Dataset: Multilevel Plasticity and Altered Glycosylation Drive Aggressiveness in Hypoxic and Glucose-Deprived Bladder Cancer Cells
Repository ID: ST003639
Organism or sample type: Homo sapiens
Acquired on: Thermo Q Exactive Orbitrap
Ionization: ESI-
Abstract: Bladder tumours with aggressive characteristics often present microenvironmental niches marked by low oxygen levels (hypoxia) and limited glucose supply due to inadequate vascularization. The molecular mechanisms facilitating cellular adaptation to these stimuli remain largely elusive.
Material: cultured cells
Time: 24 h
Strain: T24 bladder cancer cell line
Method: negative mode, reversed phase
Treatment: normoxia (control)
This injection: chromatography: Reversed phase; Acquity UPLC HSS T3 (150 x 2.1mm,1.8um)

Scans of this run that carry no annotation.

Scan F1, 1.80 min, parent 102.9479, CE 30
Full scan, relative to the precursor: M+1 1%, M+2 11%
strong (>30%): 87.9243
medium (5-30%): 56.9895 57.0334 59.0124 61.9870

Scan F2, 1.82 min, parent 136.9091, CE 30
strong (>30%): 92.9189
medium (5-30%): 93.0335

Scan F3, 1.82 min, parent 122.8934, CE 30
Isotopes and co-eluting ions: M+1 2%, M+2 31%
strong (>30%): 78.9970 122.8935
medium (5-30%): 61.9871 79.9564 87.9241 94.9920 95.0128

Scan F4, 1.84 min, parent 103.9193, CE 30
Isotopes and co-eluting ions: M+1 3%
strong (>30%): 103.9193
weak (<5%): 52.8935 61.0162 94.9673

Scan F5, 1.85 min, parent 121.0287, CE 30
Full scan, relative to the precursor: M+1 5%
strong (>30%): 121.0288
medium (5-30%): 93.0333
weak (<5%): 61.9872 101.8529

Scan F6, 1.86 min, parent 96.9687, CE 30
strong (>30%): 78.9579
medium (5-30%): 96.9684

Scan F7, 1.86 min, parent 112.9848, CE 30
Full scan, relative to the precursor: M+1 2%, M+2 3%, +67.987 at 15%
strong (>30%): 68.9946

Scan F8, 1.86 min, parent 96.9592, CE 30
strong (>30%): 78.9579 96.9591

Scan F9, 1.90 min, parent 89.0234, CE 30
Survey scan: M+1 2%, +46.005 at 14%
strong (>30%): 89.0234
weak (<5%): 53.1008 53.7740 56.1847 59.0126 59.2141 60.0348 67.3339

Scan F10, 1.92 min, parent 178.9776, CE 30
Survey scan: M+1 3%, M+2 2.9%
strong (>30%): 90.9971 134.9874
medium (5-30%): 178.9775

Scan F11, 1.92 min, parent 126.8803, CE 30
strong (>30%): 126.8804
weak (<5%): 116.0036 125.1309

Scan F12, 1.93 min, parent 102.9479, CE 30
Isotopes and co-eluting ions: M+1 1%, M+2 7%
strong (>30%): 87.9242
medium (5-30%): 60.8929 90.9556

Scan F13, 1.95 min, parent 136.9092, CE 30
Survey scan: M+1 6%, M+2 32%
strong (>30%): 92.9190
medium (5-30%): 87.9245 93.0338

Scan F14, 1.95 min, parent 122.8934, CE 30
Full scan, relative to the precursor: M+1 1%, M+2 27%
strong (>30%): 78.9971 122.8934
medium (5-30%): 61.9869 87.9238 94.9921 95.0126

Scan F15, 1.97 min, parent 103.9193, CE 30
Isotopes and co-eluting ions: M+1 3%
strong (>30%): 103.9194
weak (<5%): 69.9997 92.6279

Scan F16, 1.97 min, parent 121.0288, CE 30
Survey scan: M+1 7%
strong (>30%): 121.0288
weak (<5%): 61.9869 69.9952 84.9546 93.0337

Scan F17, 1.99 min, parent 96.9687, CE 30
strong (>30%): 78.9580
medium (5-30%): 96.9684
weak (<5%): 79.9564

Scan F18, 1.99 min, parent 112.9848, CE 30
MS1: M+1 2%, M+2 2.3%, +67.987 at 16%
strong (>30%): 68.9946

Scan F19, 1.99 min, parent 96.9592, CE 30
strong (>30%): 78.9579 96.9591

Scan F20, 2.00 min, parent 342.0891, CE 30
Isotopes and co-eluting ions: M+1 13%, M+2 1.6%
strong (>30%): 87.9242 102.9224 103.9195 134.0464
medium (5-30%): 92.9485 92.9664 107.9372 165.0341 206.1603 249.9597 309.1456 314.9750 338.0166

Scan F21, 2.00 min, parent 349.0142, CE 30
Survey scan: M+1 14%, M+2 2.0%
strong (>30%): 61.9871 165.0327 259.0192
medium (5-30%): 98.9568 103.9197 122.8934 133.8610 164.9777 213.0135 240.0431 335.1796

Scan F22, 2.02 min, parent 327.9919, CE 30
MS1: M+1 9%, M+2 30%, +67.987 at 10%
strong (>30%): 127.9658 173.9721 181.0065 327.9909
medium (5-30%): 61.9872 72.0079 74.9821 104.8563 118.0657 125.0157 162.0547 162.9792 165.0381 198.0324 233.9642

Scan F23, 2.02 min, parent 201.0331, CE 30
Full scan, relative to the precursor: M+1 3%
strong (>30%): 72.0080 127.0128 139.0130 154.9595 182.9548 183.0032 184.0062
medium (5-30%): 61.9870 128.0158 138.9642 140.0163 152.8629 162.0560 165.0408 165.0982 170.0876 191.9966 201.0340

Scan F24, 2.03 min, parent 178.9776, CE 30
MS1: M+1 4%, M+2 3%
strong (>30%): 90.9971 134.9873
medium (5-30%): 178.9778

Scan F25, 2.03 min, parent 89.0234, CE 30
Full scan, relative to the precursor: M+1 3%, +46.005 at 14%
strong (>30%): 89.0234
weak (<5%): 85.3222

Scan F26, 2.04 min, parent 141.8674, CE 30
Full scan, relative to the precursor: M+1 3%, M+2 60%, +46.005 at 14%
strong (>30%): 123.9014 141.8676
medium (5-30%): 63.0931 117.8463

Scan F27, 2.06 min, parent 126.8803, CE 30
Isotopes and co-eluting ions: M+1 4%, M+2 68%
strong (>30%): 126.8803
medium (5-30%): 83.0491
weak (<5%): 52.7278 56.6597 64.5365 76.4311

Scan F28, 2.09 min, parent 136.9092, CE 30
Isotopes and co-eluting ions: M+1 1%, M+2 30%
strong (>30%): 92.9190
medium (5-30%): 93.0336
weak (<5%): 87.9247

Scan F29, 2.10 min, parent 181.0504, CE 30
strong (>30%): 92.9189 135.0446 136.9092 163.0397
medium (5-30%): 61.9871 72.9919 92.9927 104.9271 119.0495 134.0369 136.9828 181.0506

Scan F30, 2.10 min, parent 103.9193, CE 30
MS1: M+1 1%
strong (>30%): 103.9193
weak (<5%): 51.9377 60.1497 87.9241 88.4892 90.5711

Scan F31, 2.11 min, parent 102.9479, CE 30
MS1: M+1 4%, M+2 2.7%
strong (>30%): 59.0124 87.9241
medium (5-30%): 57.0333 57.0825 73.0280

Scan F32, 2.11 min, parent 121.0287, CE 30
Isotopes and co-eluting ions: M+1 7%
strong (>30%): 121.0287
medium (5-30%): 61.9871 93.0336
weak (<5%): 67.0671

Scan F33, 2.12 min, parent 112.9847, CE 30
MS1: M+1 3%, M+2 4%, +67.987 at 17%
strong (>30%): 68.9946

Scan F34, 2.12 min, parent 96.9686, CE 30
strong (>30%): 78.9579
medium (5-30%): 96.9683

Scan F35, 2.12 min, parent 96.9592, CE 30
strong (>30%): 78.9579 96.9591

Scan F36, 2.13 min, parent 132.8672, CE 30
strong (>30%): 132.8671
medium (5-30%): 96.9687 115.0025
weak (<5%): 71.0128

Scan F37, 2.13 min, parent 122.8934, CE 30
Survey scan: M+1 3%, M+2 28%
strong (>30%): 78.9970 122.8934
medium (5-30%): 90.1230 94.9918 95.0131

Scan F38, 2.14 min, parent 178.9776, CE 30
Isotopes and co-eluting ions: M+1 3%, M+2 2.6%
strong (>30%): 90.9971 134.9874
medium (5-30%): 178.9778
weak (<5%): 104.9272

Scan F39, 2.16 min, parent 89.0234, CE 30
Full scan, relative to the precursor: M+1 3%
strong (>30%): 89.0233
weak (<5%): 53.1436 66.9963

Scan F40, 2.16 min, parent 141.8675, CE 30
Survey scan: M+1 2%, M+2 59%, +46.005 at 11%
strong (>30%): 141.8675
medium (5-30%): 106.8647 123.9012
weak (<5%): 56.2457 64.7713 67.2153 77.4296 84.2102 96.3028 127.8208

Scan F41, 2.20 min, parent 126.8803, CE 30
strong (>30%): 126.8802
medium (5-30%): 118.8955
weak (<5%): 119.8451

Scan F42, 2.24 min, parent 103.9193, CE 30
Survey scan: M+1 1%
strong (>30%): 103.9193
weak (<5%): 59.0126 78.1049 79.0068 87.9244

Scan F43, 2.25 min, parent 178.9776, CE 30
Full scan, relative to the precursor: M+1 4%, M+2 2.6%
strong (>30%): 90.9971 134.9873
medium (5-30%): 178.9780

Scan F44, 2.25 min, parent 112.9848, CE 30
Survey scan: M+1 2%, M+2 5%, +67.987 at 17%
strong (>30%): 68.9946

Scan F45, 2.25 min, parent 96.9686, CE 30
strong (>30%): 78.9579
medium (5-30%): 96.9683

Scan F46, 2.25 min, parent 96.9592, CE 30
strong (>30%): 78.9579 96.9591

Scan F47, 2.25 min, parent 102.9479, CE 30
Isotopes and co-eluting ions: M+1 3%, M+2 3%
strong (>30%): 59.0125 87.9242
medium (5-30%): 58.0500 61.9872 80.9188

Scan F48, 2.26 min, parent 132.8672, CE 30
strong (>30%): 132.8672
medium (5-30%): 96.9687 115.0032
weak (<5%): 71.0129 74.0196 78.0863

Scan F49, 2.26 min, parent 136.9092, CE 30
strong (>30%): 92.9191
medium (5-30%): 87.9243 93.0337

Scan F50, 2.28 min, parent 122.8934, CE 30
strong (>30%): 78.9970 122.8933
medium (5-30%): 77.8909 87.9244 94.9923 95.0127

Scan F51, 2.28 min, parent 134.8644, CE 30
strong (>30%): 134.8647
medium (5-30%): 90.9969 92.0244
weak (<5%): 85.9079 90.9237

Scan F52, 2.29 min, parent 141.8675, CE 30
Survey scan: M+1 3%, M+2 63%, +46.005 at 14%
strong (>30%): 141.8676
medium (5-30%): 100.1063 105.7342 123.9013
weak (<5%): 67.2329 80.1521

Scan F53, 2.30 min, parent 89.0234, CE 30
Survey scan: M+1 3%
strong (>30%): 89.0234
weak (<5%): 52.4721 62.4196 63.5543 69.7128

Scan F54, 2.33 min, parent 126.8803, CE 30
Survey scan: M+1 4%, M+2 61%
strong (>30%): 126.8803
medium (5-30%): 124.0020

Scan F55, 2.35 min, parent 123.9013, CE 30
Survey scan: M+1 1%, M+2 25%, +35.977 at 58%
strong (>30%): 87.9243 105.9348
medium (5-30%): 82.1045

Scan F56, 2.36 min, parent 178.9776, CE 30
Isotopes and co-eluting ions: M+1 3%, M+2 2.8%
strong (>30%): 90.9971 134.9874
medium (5-30%): 178.9781
weak (<5%): 104.9271

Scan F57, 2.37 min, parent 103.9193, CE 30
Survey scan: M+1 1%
strong (>30%): 103.9194
weak (<5%): 75.0271 77.0118 87.9242 92.0753

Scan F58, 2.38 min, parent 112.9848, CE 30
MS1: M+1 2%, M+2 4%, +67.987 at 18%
strong (>30%): 68.9946

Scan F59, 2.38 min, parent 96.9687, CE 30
strong (>30%): 78.9579
medium (5-30%): 96.9682

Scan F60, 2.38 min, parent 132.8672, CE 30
strong (>30%): 132.8672
weak (<5%): 71.0127 96.9684 115.0030 120.8533

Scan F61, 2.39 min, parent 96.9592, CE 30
strong (>30%): 78.9580 96.9591
weak (<5%): 79.9563

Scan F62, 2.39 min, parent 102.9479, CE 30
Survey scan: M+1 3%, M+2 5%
strong (>30%): 59.0126 87.9244
medium (5-30%): 52.1331 67.4069 85.3150

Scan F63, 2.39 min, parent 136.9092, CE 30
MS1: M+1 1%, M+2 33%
strong (>30%): 92.9190 93.0336
weak (<5%): 87.9243
